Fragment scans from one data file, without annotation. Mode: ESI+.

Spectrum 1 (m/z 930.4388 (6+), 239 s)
444.230|844 611.265|720 617.329|676 755.885|730 796.371|677 892.396|679 1084.514|747 1152.584|926 1222.577|684 1234.549|682 1307.630|913 1359.639|773 1595.781|999 1719.796|939

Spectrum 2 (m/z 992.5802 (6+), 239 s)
426.213|736 444.229|999 501.281|551 735.363|619 755.884|594 756.130|639 756.381|782 760.141|552 760.397|725 785.414|705 790.398|550 813.407|683 882.435|596 924.427|576

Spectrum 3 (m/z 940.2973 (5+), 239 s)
324.146|753 337.188|668 342.154|881 355.064|684 372.186|657 382.212|570 426.213|883 444.230|999 756.376|645 813.407|610 968.485|820 990.533|657 1110.546|578 1158.530|577

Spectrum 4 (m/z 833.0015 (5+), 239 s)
299.064|387 301.033|999 355.071|487 358.172|277 366.185|297 373.190|261 444.230|293 475.178|333 682.349|279 886.728|289 1106.544|293 1231.946|336 1331.192|343 3986.331|406

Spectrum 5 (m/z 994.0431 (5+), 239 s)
342.150|999 358.172|615 373.190|593 426.213|749 444.230|880 451.216|527 473.238|465 543.293|586 735.385|501 756.398|454 866.392|545 941.465|454 1067.539|497 1074.538|512

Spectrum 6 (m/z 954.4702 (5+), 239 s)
342.154|133 355.064|999 356.063|157 358.172|157 373.187|204 426.213|204 444.231|288 745.377|177 755.884|156 756.141|160 756.396|255 780.895|137 954.467|141 1286.617|138

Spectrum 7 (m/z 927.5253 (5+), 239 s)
324.146|825 355.064|742 358.172|754 365.179|734 410.196|776 444.220|957 731.632|835 759.894|777 780.380|793 813.382|907 841.404|716 879.432|710 995.504|999 1527.692|925

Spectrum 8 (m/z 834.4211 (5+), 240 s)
324.145|679 342.153|677 358.171|769 373.188|565 426.213|634 444.229|999 543.297|521 608.308|696 745.375|572 755.889|450 756.132|429 756.376|563 813.414|387 858.461|598

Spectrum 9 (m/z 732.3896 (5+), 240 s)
256.128|378 257.196|222 268.129|204 301.033|321 312.135|999 313.144|190 330.146|894 346.184|251 356.158|230 357.176|509 415.235|394 443.235|760 444.230|213 556.314|227

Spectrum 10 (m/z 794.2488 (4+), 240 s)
225.099|445 231.125|868 235.118|999 237.137|603 240.135|805 249.100|489 254.150|515 273.118|484 274.126|462 285.132|508 324.146|508 342.153|510 358.172|478 444.227|561

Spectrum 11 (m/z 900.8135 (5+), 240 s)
324.147|88 342.152|101 355.063|999 356.064|193 358.174|94 373.187|94 426.214|92 444.228|143 543.293|75 608.307|77 745.376|77 756.130|73 756.377|95 858.458|82

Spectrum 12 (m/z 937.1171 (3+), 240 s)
195.088|534 197.128|934 201.125|488 209.142|498 226.119|468 231.125|719 235.118|999 237.136|519 240.135|702 274.126|426 284.121|433 285.130|436 342.151|496 444.227|421

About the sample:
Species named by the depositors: Rattus norvegicus
Mass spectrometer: Thermo Q Exactive HF-X Orbitrap
Method: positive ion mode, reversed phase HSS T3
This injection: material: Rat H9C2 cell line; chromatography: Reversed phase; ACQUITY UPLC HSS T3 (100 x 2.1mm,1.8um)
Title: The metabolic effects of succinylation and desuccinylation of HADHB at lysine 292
